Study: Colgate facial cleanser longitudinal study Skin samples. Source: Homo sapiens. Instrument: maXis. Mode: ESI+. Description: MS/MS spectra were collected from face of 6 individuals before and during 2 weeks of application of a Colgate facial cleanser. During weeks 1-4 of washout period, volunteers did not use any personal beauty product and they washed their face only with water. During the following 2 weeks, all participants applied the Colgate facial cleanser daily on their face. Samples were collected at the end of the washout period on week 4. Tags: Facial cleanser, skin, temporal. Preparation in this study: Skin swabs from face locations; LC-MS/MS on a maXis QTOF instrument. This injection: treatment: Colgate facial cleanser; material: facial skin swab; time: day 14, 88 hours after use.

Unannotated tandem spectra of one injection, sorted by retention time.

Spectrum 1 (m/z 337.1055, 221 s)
m/z 335.210 <84>; 335.181 <100>; 335.121 <49>; 335.026 <38>; 315.142 <70>; 303.167 <79>; 291.019 <64>; 286.079 <45>; 215.066 <44>; 196.041 <40>

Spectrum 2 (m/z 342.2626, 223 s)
m/z 342.263 <100>; 327.036 <14>; 326.243 <15>; 325.196 <21>; 305.182 <17>; 265.139 <19>; 263.178 <17>; 245.079 <17>; 181.048 <35>; 179.146 <17>

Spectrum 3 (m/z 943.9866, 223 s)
m/z 943.981 <100>; 688.398 <9>; 653.052 <8>; 524.311 <9>; 482.332 <9>; 477.293 <11>; 419.289 <9>; 344.972 <8>; 221.086 <11>; 175.113 <9>

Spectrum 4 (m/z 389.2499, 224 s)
m/z 389.253 <100>; 387.184 <24>; 345.175 <16>; 326.196 <16>; 323.189 <16>; 282.098 <17>; 226.183 <19>; 221.079 <19>; 184.083 <29>; 101.059 <19>

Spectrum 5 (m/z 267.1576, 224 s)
m/z 249.188 <44>; 243.092 <49>; 242.969 <34>; 231.131 <40>; 227.198 <100>; 225.144 <57>; 190.994 <45>; 179.144 <46>; 167.111 <54>; 156.064 <44>

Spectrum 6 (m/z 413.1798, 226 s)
m/z 413.181 <100>; 373.152 <10>; 344.210 <13>; 291.159 <13>; 277.086 <13>; 240.051 <11>; 228.167 <12>; 212.128 <14>; 187.152 <10>; 165.047 <10>

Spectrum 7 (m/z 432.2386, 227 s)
m/z 432.238 <100>; 333.206 <21>; 317.189 <22>; 242.174 <19>; 233.080 <21>; 212.100 <21>; 209.118 <18>; 205.030 <20>; 168.058 <18>; 139.112 <27>

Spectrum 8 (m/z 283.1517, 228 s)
m/z 283.152 <100>; 264.175 <14>; 261.243 <12>; 243.229 <25>; 223.094 <17>; 170.054 <15>; 126.100 <16>; 125.093 <13>; 123.114 <12>; 84.080 <17>

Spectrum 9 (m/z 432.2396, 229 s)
m/z 432.240 <100>; 414.227 <18>; 397.286 <22>; 313.103 <17>; 289.098 <17>; 258.112 <24>; 240.106 <23>; 232.099 <22>; 199.107 <17>; 81.071 <17>

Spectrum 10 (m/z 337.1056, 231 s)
m/z 337.101 <100>; 335.220 <25>; 335.183 <39>; 320.189 <10>; 306.370 <9>; 277.148 <11>; 246.164 <10>; 199.097 <11>; 189.117 <9>; 177.054 <13>

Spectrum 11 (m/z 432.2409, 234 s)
m/z 432.236 <100>; 415.232 <12>; 414.233 <11>; 311.228 <13>; 304.122 <44>; 293.213 <17>; 258.120 <13>; 241.110 <13>; 240.101 <43>; 167.146 <13>

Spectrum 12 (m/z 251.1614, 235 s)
m/z 251.161 <100>; 243.046 <9>; 217.198 <7>

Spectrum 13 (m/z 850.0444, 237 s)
m/z 850.048 <39>; 810.000 <6>; 808.998 <13>; 808.000 <100>; 675.969 <23>; 635.317 <7>; 463.080 <7>; 359.946 <8>; 319.949 <6>; 227.922 <7>

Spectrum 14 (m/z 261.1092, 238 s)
m/z 261.109 <100>; 259.234 <16>; 244.217 <6>; 243.132 <7>; 238.138 <8>; 202.106 <5>; 198.190 <7>; 105.100 <4>

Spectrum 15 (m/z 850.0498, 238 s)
m/z 850.058 <46>; 808.996 <27>; 807.996 <100>; 677.034 <7>; 675.977 <29>; 563.970 <13>; 465.263 <7>; 319.926 <8>; 248.916 <7>; 195.103 <9>

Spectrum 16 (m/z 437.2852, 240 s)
m/z 437.279 <100>; 435.263 <61>; 421.197 <14>; 377.215 <14>; 321.154 <13>; 308.161 <13>; 240.158 <18>; 238.083 <14>; 233.076 <14>; 87.042 <14>

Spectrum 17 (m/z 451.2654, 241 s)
m/z 451.271 <100>; 449.265 <21>; 449.238 <13>; 416.045 <13>; 392.301 <11>; 357.231 <11>; 325.169 <11>; 311.229 <20>; 252.163 <14>; 156.076 <11>

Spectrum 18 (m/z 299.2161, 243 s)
m/z 281.240 <28>; 281.124 <33>; 257.247 <100>; 257.013 <27>; 251.155 <26>; 210.145 <25>; 171.024 <27>; 149.090 <33>; 103.074 <33>; 92.059 <30>

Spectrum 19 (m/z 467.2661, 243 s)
m/z 467.265 <100>; 465.261 <24>; 449.268 <25>; 340.273 <26>; 309.151 <29>; 293.126 <38>; 289.147 <23>; 285.182 <26>; 138.019 <23>; 125.097 <26>

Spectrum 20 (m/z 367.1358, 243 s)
m/z 367.138 <100>; 365.193 <7>; 365.132 <13>; 339.209 <7>; 320.167 <7>; 315.174 <6>; 308.207 <8>; 169.073 <7>; 125.060 <6>; 93.070 <7>

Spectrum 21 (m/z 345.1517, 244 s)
m/z 309.217 <68>; 217.105 <100>; 213.147 <51>; 174.087 <54>; 173.081 <61>; 165.073 <54>; 163.074 <71>; 155.071 <78>; 137.063 <51>; 111.046 <55>

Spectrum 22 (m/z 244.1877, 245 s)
m/z 227.178 <27>; 226.182 <100>; 193.112 <18>; 186.087 <20>; 185.092 <17>; 180.177 <18>; 135.119 <25>; 119.089 <20>; 116.071 <14>; 107.050 <22>

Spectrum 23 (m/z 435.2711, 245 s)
m/z 435.272 <100>; 419.250 <16>; 335.177 <26>; 301.186 <15>; 283.164 <22>; 255.158 <15>; 194.079 <14>; 181.048 <17>; 155.070 <17>; 133.103 <14>

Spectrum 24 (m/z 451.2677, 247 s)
m/z 451.267 <100>; 449.285 <17>; 449.242 <24>; 435.280 <14>; 335.178 <22>; 309.167 <31>; 291.164 <25>; 261.112 <25>; 234.154 <14>; 117.093 <14>

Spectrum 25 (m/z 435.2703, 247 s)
m/z 435.273 <100>; 397.137 <9>; 313.201 <9>; 293.190 <8>; 261.069 <9>; 235.197 <8>; 222.080 <9>; 192.146 <9>; 181.085 <12>; 156.031 <9>

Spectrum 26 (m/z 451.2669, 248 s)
m/z 451.269 <100>; 449.253 <48>; 449.221 <38>; 431.247 <21>; 430.210 <18>; 349.189 <18>; 309.169 <21>; 277.095 <16>; 251.127 <17>; 199.095 <19>

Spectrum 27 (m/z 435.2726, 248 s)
m/z 435.268 <100>; 433.170 <10>; 417.001 <9>; 357.157 <8>; 354.116 <11>; 343.193 <11>; 311.086 <9>; 309.064 <8>; 235.097 <9>; 177.125 <8>

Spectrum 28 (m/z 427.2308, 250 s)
m/z 427.234 <100>; 425.276 <20>; 329.096 <14>; 267.049 <16>; 232.064 <14>; 213.145 <18>; 184.112 <17>; 175.150 <18>; 143.104 <15>; 109.065 <15>

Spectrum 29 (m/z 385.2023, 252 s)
m/z 385.201 <100>; 322.204 <7>; 321.210 <13>; 315.209 <6>; 281.095 <7>; 273.044 <7>; 238.115 <7>; 224.099 <8>; 191.148 <6>; 188.066 <7>

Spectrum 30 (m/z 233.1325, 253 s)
m/z 230.211 <49>; 218.111 <100>; 202.085 <83>; 191.087 <73>; 190.071 <54>; 106.071 <60>

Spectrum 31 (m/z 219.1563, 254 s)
m/z 202.259 <3>; 202.151 <30>; 201.197 <6>; 201.144 <100>; 162.081 <15>; 127.114 <63>

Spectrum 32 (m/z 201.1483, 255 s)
m/z 201.149 <100>; 155.973 <28>

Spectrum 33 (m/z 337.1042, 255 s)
m/z 335.222 <69>; 317.160 <43>; 314.142 <56>; 309.147 <44>; 303.207 <50>; 257.103 <47>; 229.185 <60>; 223.096 <100>; 181.131 <43>; 87.046 <59>

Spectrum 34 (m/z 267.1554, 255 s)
m/z 234.043 <98>; 231.169 <88>; 212.040 <46>; 197.022 <58>; 191.180 <100>; 184.101 <63>; 167.144 <68>; 165.073 <100>; 95.081 <85>; 95.047 <68>

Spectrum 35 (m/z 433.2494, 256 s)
m/z 431.264 <14>; 416.246 <15>; 415.238 <38>; 246.148 <16>; 245.133 <100>; 227.129 <68>; 189.127 <16>; 189.107 <18>; 171.111 <16>; 125.095 <18>

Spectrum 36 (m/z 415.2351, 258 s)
m/z 415.237 <100>; 413.285 <24>; 357.128 <24>; 340.107 <20>; 339.132 <27>; 235.177 <22>; 235.114 <21>; 227.127 <40>; 215.054 <25>; 171.065 <23>

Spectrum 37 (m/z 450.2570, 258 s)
m/z 448.251 <27>; 433.245 <46>; 432.205 <20>; 415.244 <34>; 375.219 <22>; 285.153 <18>; 245.142 <100>; 227.127 <18>; 184.077 <31>; 101.061 <18>

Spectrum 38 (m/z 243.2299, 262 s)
m/z 208.132 <100>; 201.189 <74>; 185.179 <100>; 183.142 <38>

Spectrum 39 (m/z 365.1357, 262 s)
m/z 365.135 <100>; 363.222 <25>; 347.218 <52>; 297.168 <20>; 273.185 <52>; 271.167 <19>; 167.073 <58>; 166.119 <18>; 153.095 <18>; 142.084 <20>

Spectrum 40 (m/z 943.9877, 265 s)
m/z 943.984 <100>; 772.256 <12>; 639.135 <13>; 570.858 <13>; 475.207 <14>; 391.200 <12>; 335.021 <13>; 289.085 <12>; 174.061 <13>; 165.053 <17>

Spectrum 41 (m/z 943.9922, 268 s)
m/z 943.989 <100>; 914.359 <9>; 363.222 <11>; 337.111 <9>; 330.010 <9>; 262.120 <11>; 181.126 <10>; 179.101 <9>; 167.067 <9>; 147.036 <14>

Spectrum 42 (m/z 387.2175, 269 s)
m/z 387.212 <100>; 345.157 <25>; 340.271 <39>; 318.220 <22>; 316.199 <25>; 269.216 <25>; 228.206 <25>; 182.090 <54>; 136.085 <22>; 88.075 <57>

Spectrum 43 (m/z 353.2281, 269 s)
m/z 353.233 <100>; 351.219 <29>; 328.139 <8>; 294.189 <8>; 277.174 <7>; 230.143 <11>; 219.131 <8>; 202.010 <8>; 187.150 <7>; 143.109 <9>

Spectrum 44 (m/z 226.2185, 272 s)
m/z 210.137 <63>; 209.155 <55>; 203.029 <93>; 181.122 <63>; 135.115 <66>; 123.116 <82>; 109.062 <33>; 101.067 <74>; 85.100 <100>

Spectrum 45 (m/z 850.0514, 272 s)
m/z 850.047 <64>; 808.983 <25>; 807.995 <100>; 695.975 <16>; 675.984 <22>; 523.955 <12>; 359.940 <12>; 340.242 <12>; 320.919 <10>; 172.104 <10>

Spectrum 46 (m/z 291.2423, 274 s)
m/z 291.246 <100>; 274.215 <15>; 272.172 <11>; 271.127 <12>; 231.216 <23>; 224.182 <12>; 205.190 <12>; 169.113 <10>; 162.133 <11>; 141.098 <10>

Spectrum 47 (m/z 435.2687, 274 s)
m/z 435.273 <100>; 433.257 <37>; 416.316 <11>; 399.237 <17>; 376.220 <10>; 355.205 <10>; 344.177 <14>; 321.052 <10>; 195.131 <12>; 149.094 <11>

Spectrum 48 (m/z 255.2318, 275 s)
m/z 237.218 <100>; 219.213 <41>; 214.086 <28>; 197.194 <42>; 197.096 <26>; 195.143 <25>; 184.073 <41>; 143.106 <25>; 123.116 <30>; 96.090 <25>

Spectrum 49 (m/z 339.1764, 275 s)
m/z 339.175 <100>; 337.194 <16>; 337.156 <8>; 337.110 <28>; 329.195 <14>; 311.168 <6>; 274.177 <8>; 221.146 <7>; 201.994 <7>; 168.099 <7>

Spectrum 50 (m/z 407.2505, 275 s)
m/z 407.251 <100>; 405.251 <10>; 405.224 <9>; 271.055 <7>; 227.223 <8>; 205.201 <14>; 187.144 <7>; 155.010 <8>; 139.048 <20>; 95.084 <8>

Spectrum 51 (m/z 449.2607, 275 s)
m/z 449.265 <100>; 447.256 <28>; 431.257 <14>; 333.141 <14>; 291.146 <12>; 227.059 <12>; 217.083 <12>; 215.081 <12>; 123.041 <10>; 111.046 <13>

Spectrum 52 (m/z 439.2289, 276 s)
m/z 439.230 <100>; 379.156 <12>; 362.259 <12>; 339.158 <13>; 240.233 <15>; 213.171 <11>; 175.074 <12>; 139.110 <13>; 99.045 <15>; 95.049 <16>

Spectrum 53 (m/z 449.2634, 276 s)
m/z 449.258 <100>; 447.281 <40>; 447.244 <31>; 413.232 <26>; 392.211 <23>; 291.158 <30>; 197.137 <32>; 175.078 <32>; 132.098 <27>; 121.036 <22>

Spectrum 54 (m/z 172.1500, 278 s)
m/z 170.150 <27>; 168.140 <37>; 161.126 <30>; 156.142 <20>; 154.128 <39>; 144.099 <26>; 142.119 <52>; 128.107 <100>; 123.088 <18>; 101.087 <25>

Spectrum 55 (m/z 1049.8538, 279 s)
m/z 709.564 <10>; 708.567 <17>; 707.562 <64>; 366.281 <12>; 365.276 <100>; 343.296 <5>; 307.273 <18>; 299.302 <5>; 262.214 <10>; 240.231 <17>

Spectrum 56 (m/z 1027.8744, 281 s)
m/z 764.409 <19>; 730.967 <18>; 686.585 <24>; 685.581 <30>; 367.295 <17>; 365.284 <15>; 343.300 <31>; 299.308 <18>; 273.146 <18>; 240.234 <100>

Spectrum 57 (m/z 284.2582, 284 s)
m/z 284.255 <100>; 267.246 <34>; 266.241 <80>; 261.234 <19>; 243.231 <52>; 219.208 <26>; 175.141 <20>; 135.119 <19>; 106.048 <18>; 97.092 <23>

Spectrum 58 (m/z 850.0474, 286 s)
m/z 850.047 <37>; 809.008 <16>; 807.999 <100>; 695.967 <5>; 675.978 <12>; 583.968 <4>; 543.965 <9>; 451.943 <4>; 228.900 <4>; 175.990 <5>

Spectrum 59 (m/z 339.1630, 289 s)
m/z 339.158 <100>; 337.110 <25>; 319.234 <9>; 208.099 <11>; 195.098 <14>; 195.080 <12>; 184.072 <9>; 177.127 <11>; 161.081 <8>; 111.116 <9>

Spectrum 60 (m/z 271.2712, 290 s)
m/z 271.274 <94>; 254.241 <5>; 247.234 <10>; 241.235 <18>; 240.232 <100>; 231.224 <5>; 201.193 <6>; 183.175 <6>; 157.117 <8>; 107.072 <7>
